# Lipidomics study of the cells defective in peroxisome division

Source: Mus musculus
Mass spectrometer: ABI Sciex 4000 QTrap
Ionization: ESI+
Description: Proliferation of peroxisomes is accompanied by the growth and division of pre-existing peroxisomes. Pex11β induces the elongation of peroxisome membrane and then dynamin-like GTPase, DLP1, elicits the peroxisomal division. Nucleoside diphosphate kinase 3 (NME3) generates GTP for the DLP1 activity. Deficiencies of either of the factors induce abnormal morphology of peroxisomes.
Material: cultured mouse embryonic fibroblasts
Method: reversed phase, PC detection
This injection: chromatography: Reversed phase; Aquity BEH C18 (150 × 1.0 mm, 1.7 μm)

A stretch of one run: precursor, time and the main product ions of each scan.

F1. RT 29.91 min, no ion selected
strong (>30%): 1057.20 593.75 593.30 592.80 592.60 592.40 592.10 578.90 575.00 572.70 569.30 537.20 495.00 475.40 473.70 459.50 441.50 437.90 434.70 432.40 417.00 408.30

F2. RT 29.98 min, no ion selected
strong (>30%): 950.30 691.40 620.70 593.80 592.89 592.50 537.80
medium (5-30%): 635.00 618.30 611.90 604.70 593.20 575.50 538.20 537.40 537.10 523.90 514.10 480.50 461.30 450.10 412.90

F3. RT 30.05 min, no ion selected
strong (>30%): 904.10 594.00 593.13 592.70 587.70 578.80 575.50 574.40 573.90 570.40 567.00 554.50 537.70 536.80 531.20 521.10 520.80 507.90 480.60 446.50 412.60 411.20

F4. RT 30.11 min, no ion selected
strong (>30%): 793.70 778.30 768.20 726.70 703.20 690.90 688.10 634.50 603.90 593.00 592.10 528.60 476.60 469.00 468.50 452.70 451.70 450.40 439.70 438.90 435.60 410.20

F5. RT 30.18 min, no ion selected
strong (>30%): 1129.20 786.20 705.10 703.80 636.00 634.40 604.73 594.80 594.37 592.98 592.69 592.15 537.50 509.70 506.30 501.50 492.60 492.40 477.10 438.90 437.80 406.60

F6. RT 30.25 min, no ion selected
strong (>30%): 979.40 960.00 594.70 593.67 593.30 592.60 592.20
medium (5-30%): 745.00 699.20 532.70 515.00 504.80 485.30 480.40 450.20 443.70 438.60 429.90 427.80 415.50 415.10 404.80

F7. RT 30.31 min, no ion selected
strong (>30%): 918.80 735.70 722.40 698.20 692.60 660.00 616.40 604.53 598.90 593.00 592.80 592.60 544.30 519.80 493.80 493.50 484.10 473.50 470.10 465.00 451.60 424.50

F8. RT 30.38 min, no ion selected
strong (>30%): 789.70 767.10 759.10 748.80 725.30 719.40 706.40 703.80 699.40 697.80 694.10 601.30 592.55 592.30 592.00 578.25 564.70 562.50 559.50 549.30 460.50 435.77

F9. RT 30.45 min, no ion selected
strong (>30%): 994.80 817.70 776.50 756.10 720.90 635.20 592.60 592.10 586.40 579.70 549.00 545.60 539.10 522.70 519.00 516.00 506.60 496.60 491.20 472.50 460.80 426.10

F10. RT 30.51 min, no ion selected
strong (>30%): 1190.40 920.20 919.90 914.00 880.90 873.30 872.80 863.60 862.95 840.30 831.60 826.90 781.10 608.75 607.70 606.80 592.60 592.40 579.50 435.40 422.20 412.60

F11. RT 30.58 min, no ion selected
strong (>30%): 1184.30 1073.30 958.70 803.50 792.50 792.30 786.50 780.50 738.65 638.80 564.80 564.40 557.40 551.70 551.30 547.60 538.70 518.70 514.00 481.90 467.60 426.90

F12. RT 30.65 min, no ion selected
strong (>30%): 1002.00 987.10 977.00 948.50 906.30 821.60 819.90 813.70 811.60 810.80 807.40 801.00 800.20 791.70 791.30 790.10 741.70 692.90 647.60 509.40 478.30 434.60

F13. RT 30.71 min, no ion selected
strong (>30%): 1039.30 924.80 894.80 827.20 807.20 806.20 805.70 803.40 797.50 792.80 792.30 791.30 791.00 790.60 779.20 759.00 721.20 675.00 593.60 592.70 446.60 436.20

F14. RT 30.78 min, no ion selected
strong (>30%): 1168.00 1131.50 859.40 821.70 817.70 805.20 796.30 792.10 791.70 780.70 667.10 592.90 592.60 592.20 591.70 581.30 574.00 572.30 564.30 563.20 450.60 422.10

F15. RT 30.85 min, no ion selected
strong (>30%): 862.90 791.40 760.20 746.80 741.10 695.00 679.50 670.70 654.30 629.60 620.60 591.90 552.90 537.60 537.00 535.40 528.60 518.70 507.10 504.90 441.60 422.60

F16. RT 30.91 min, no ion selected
strong (>30%): 836.10 708.90 704.40 592.92 578.10 573.80 564.80 552.77 549.70 537.90 536.40 530.10 502.00 492.90 488.30 486.80 480.40 453.00 432.70 431.90 414.60 407.00

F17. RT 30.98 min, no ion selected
strong (>30%): 1076.00 1034.90 785.30 770.80 724.50 694.00 604.80 604.60 591.80 554.10 553.50 552.30 549.80 543.90 539.00 538.40 532.80 531.50 529.20 510.60 496.30 455.60

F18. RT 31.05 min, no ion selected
strong (>30%): 1058.20 984.10 891.30 831.00 700.20 604.54 592.60 592.10 563.70 552.50 552.30 551.40 541.00 515.60 494.70 493.00 490.10 489.80 485.00 470.60 451.00 410.40

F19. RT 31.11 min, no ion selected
strong (>30%): 1116.30 1089.00 970.00 858.70 827.30 826.80 826.60 817.60 812.90 790.50 704.10 592.30 585.30 584.80 579.30 578.70 578.10 573.30 565.20 552.10 537.60 456.60

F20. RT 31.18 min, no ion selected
strong (>30%): 873.43 846.70 843.10 841.10 831.70 826.20 823.70 823.40 822.60 820.20 807.60 797.40 793.60 778.10 697.70 604.20 603.90 592.63 578.80 552.20 537.50 417.60

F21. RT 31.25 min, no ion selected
strong (>30%): 827.20 824.90 823.00 791.70 774.90 762.30 761.50 754.50 749.80 749.20 745.10 736.00 672.90 662.00 593.60 592.65 592.20 580.30 574.60 573.70 495.50 458.60

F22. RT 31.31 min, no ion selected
strong (>30%): 1185.80 1110.40 990.50 976.90 836.50 822.40 815.80 800.80 629.30 613.80 606.45 605.85 596.30 594.70 593.30 592.50 591.70 565.70 538.70 468.40 453.60 430.30

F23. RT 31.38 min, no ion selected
strong (>30%): 829.00 828.43 822.80 812.40 734.30 628.30 612.50 604.30 593.60 593.30 593.07 592.88 592.40 578.20 576.80 539.10 528.90 459.60 453.50 444.10 428.90 413.30

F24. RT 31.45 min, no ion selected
strong (>30%): 827.70 824.50 822.90 822.70 822.50 822.00 809.00 604.30 604.00 602.20 597.80 593.10 592.90 592.60 587.10 586.70 576.00 564.70 555.60 453.80 428.00 419.90

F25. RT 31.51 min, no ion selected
strong (>30%): 1096.60 931.00 822.30 801.80 734.20 732.70 606.50 592.50 574.50 535.30
medium (5-30%): 593.00 592.35 578.70 540.10 537.00 481.00 478.80 473.90 465.50 445.40 438.40 421.50

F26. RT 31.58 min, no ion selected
strong (>30%): 1048.90 847.70 827.60 790.30 789.00 788.50 780.80 616.20 606.00 604.90 593.40 593.00 592.70 592.30 592.00 578.70 542.60 525.10 514.00 508.00 474.30 466.20

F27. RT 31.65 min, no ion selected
strong (>30%): 1137.80 1117.50 931.60 799.10 784.20 776.00 773.70 770.20 733.30 664.90 646.10 621.10 604.70 594.80 593.50 593.10 592.80 592.60 588.70 572.70 524.30 464.20

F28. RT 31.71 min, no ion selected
strong (>30%): 867.70 809.80 743.00 734.20 733.50 718.90 593.00 592.70 579.00 576.10 574.30 554.10 553.10 542.80 540.80 535.30 495.10 485.90 477.80 476.00 424.60 400.10

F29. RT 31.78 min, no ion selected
strong (>30%): 1103.10 769.60 756.80 744.90 720.95 720.25 661.10 592.85 592.60 592.30 584.60 578.40 575.40 572.80 572.40 564.50 551.70 536.20 518.20 508.20 495.40 488.60

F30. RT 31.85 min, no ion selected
strong (>30%): 978.20 947.00 821.30 794.70 776.00 773.90 734.73 720.60 715.00 706.80 620.85 604.40 593.90 593.50 592.90 592.60 592.00 589.20 550.90 538.30 530.10 425.60

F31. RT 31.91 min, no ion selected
strong (>30%): 999.80 746.40 733.70 721.70 721.20 721.00 720.40 719.10 714.80 620.90 603.90 593.60 593.05 592.70 592.35 592.00 586.80 581.00 573.40 573.00 537.00 424.50

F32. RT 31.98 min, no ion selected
strong (>30%): 1083.90 762.20 718.60 715.00 606.70 605.80 605.00 604.55 594.17 593.44 592.92 592.78 592.40 592.10 591.70 582.30 572.70 548.20 537.00 503.10 493.90 478.30

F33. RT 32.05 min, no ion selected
strong (>30%): 1134.20 904.50 802.30 778.30 715.00 707.80 704.70 704.40 683.50 662.10 630.70 593.00 592.50 592.30 592.10 591.90 578.60 565.50 480.70 463.40 413.80 411.90

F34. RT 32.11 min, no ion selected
strong (>30%): 865.50 855.70 839.00 817.80 786.70 749.40 746.80 746.30 743.00 731.10 724.60 686.40 621.78 621.10 620.75 620.30 620.10 605.73 605.50 592.47 572.70 561.30

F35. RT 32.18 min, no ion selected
strong (>30%): 1198.50 884.40 806.10 742.60 717.80 645.70 622.05 621.50 592.60 564.40 554.70 546.50 544.20 542.90 522.90 516.70 514.80 431.60 427.80 426.70 425.50 420.60

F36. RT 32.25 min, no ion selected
strong (>30%): 1073.90 873.90 867.60 721.50 666.60 635.00 621.54 621.10 620.94 620.64 620.30 620.10 593.10 522.80
medium (5-30%): 784.20 769.40 761.10 760.10 755.50 730.80 605.30 604.70

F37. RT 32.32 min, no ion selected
strong (>30%): 814.60 797.70 785.70 746.80 733.90 655.10 621.93 621.47 621.01 620.84 620.59 593.90 592.23 563.50
medium (5-30%): 752.00 749.60 749.30 748.60 604.30 602.60 598.90 430.50

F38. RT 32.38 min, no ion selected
strong (>30%): 907.70 877.40 826.30 748.60 748.00 695.60 621.50 621.30 620.88 620.68 620.43 592.55 494.40 435.90
medium (5-30%): 480.70 479.10 469.20 452.55 439.20 435.10 428.10 406.60

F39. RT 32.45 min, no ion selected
strong (>30%): 621.00 620.71 620.40 592.90
medium (5-30%): 1076.80 817.70 758.90 750.20 748.03 747.95 746.80 746.40 734.50 722.20 673.60 667.60 622.10 621.70 619.97 606.90 592.56 486.20

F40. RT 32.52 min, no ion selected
strong (>30%): 621.60 620.99 620.76 620.61 620.39 592.54
medium (5-30%): 796.20 791.30 778.80 766.40 764.60 758.70 754.80 748.90 746.20 718.30 646.70 631.40 621.33 592.87 591.90 524.50

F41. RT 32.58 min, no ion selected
strong (>30%): 956.10 899.30 816.10 661.80 622.33 621.90 621.58 620.97 620.83 620.60 593.00 592.70 592.45 521.50 501.10
medium (5-30%): 762.60 758.90 757.40 750.40 749.40 747.60 746.60

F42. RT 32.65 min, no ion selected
strong (>30%): 1118.90 621.03 620.68 620.55
medium (5-30%): 759.20 748.60 748.35 747.30 745.00 718.00 621.93 621.27 605.30 572.70 535.50 519.70 489.10 488.20 475.60 472.90 471.00 409.50

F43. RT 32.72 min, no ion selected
strong (>30%): 621.64 620.72 620.40
medium (5-30%): 1190.40 924.70 793.10 787.40 777.90 767.70 742.80 708.30 620.20 592.40 591.80 565.10 536.50 535.90 527.70 516.20 507.70 505.10 503.50

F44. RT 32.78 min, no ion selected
strong (>30%): 728.40 621.64 621.31 620.98 620.58 592.50
medium (5-30%): 1116.80 822.50 791.00 760.20 733.60 730.80 683.60 635.20 620.23 598.00 593.50 493.20 454.30 434.40 422.90 421.90

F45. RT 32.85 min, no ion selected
strong (>30%): 810.80 775.70 731.60 622.07 621.53 621.11 620.86 620.46 620.00 592.47 540.20
medium (5-30%): 592.80 592.20 576.70 574.00 564.70 556.80 539.40 507.10 504.30 460.60 452.20

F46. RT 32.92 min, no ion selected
strong (>30%): 1082.10 865.70 634.70 621.98 621.60 621.27 620.97 620.70 620.36 593.60 592.30 539.90 539.33 517.30 404.10
medium (5-30%): 720.20 718.40 635.70 482.40 481.60 449.70 418.40

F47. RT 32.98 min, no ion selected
strong (>30%): 892.60 660.40 621.80 621.00 620.71 620.53 592.72 592.50 539.83 455.00
medium (5-30%): 748.60 747.90 747.20 746.10 736.70 676.70 605.10 604.80 594.90 546.60 540.80 540.60

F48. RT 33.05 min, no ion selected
strong (>30%): 775.10 745.80 744.60 676.20 675.60 622.80 620.87 620.62 620.04 604.90 602.40 594.73 592.75 541.20 540.10 539.70 539.40
medium (5-30%): 714.10 707.80 706.80 704.50 700.50

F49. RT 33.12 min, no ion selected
strong (>30%): 677.07 676.49 676.02 675.95 675.60 621.40 620.75 540.88 540.16 539.90 539.40
medium (5-30%): 621.05 620.31 594.70 593.02 583.20 553.73 540.80 539.62 538.97 516.70 408.70

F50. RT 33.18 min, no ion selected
strong (>30%): 676.61 676.28 675.93 675.70 539.93 539.58
medium (5-30%): 786.40 756.30 743.10 678.70 677.22 677.00 675.30 674.90 621.04 620.80 620.51 601.00 592.50 591.90 564.50 539.26

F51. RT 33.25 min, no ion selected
strong (>30%): 677.04 675.93 675.81 620.58 539.85 539.48
medium (5-30%): 907.30 676.60 675.17 622.40 621.60 620.94 620.30 600.93 593.40 592.63 592.10 581.50 540.47 540.20 522.07 521.70

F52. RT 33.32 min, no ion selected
strong (>30%): 677.50 677.01 676.84 676.29 675.96 675.82 675.64 675.27 540.20 539.66
medium (5-30%): 750.10 678.20 675.00 620.88 620.50 604.40 592.53 541.00 540.40 539.86 539.27 522.00

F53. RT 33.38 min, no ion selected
strong (>30%): 677.14 676.68 676.20 675.94 675.70 675.46 539.75
medium (5-30%): 767.40 678.06 676.84 675.28 621.90 621.00 620.60 605.70 604.70 592.85 581.70 541.03 540.80 540.16 539.44

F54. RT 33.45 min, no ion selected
strong (>30%): 677.00 676.20 676.04 675.76 620.70 539.94 539.59 539.51 539.20
medium (5-30%): 1139.30 1132.40 971.10 723.50 677.37 676.47 675.17 604.45 603.90 592.63 540.30 491.60 468.80

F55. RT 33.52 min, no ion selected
strong (>30%): 1021.30 720.80 676.90 675.70 675.53 662.80 621.80 621.50 541.30 540.47 540.10 539.53
medium (5-30%): 759.00 758.80 749.30 748.90 748.60 748.30 746.80 743.60 735.00 434.70

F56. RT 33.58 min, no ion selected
strong (>30%): 854.50 800.90 782.70 753.20 746.50 745.90 741.90 720.70 709.40 662.50 621.50 620.70 620.20 605.00 600.40 594.60 593.00 592.50 592.30 542.00 539.56 448.70

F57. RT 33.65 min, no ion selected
strong (>30%): 891.30 871.10 814.90 770.60 710.90 620.90 620.30 605.35 592.60 592.27 559.20 539.60
medium (5-30%): 772.30 759.80 752.80 749.60 732.40 593.80 593.15 592.00 581.90 564.50

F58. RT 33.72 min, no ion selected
strong (>30%): 1177.20 780.30 774.00 773.60 754.10 748.80 748.40 734.80 723.50 685.90 634.90 634.70 617.50 613.70 605.20 604.70 604.40 593.30 592.90 592.66 539.78 539.50

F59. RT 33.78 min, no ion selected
strong (>30%): 1001.00 856.80 786.70 749.50 748.60 738.40 736.70 722.10 720.60 720.40 718.60 716.60 707.20 706.60 620.80 620.60 618.30 600.50 592.57 592.30 573.60 431.60

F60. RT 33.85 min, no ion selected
strong (>30%): 840.70 802.90 801.00 800.57 774.80 762.80 752.70 749.90 748.50 748.15 747.20 746.40 746.00 635.30 621.10 604.50 592.22 591.90 574.50 539.60 469.60 417.60
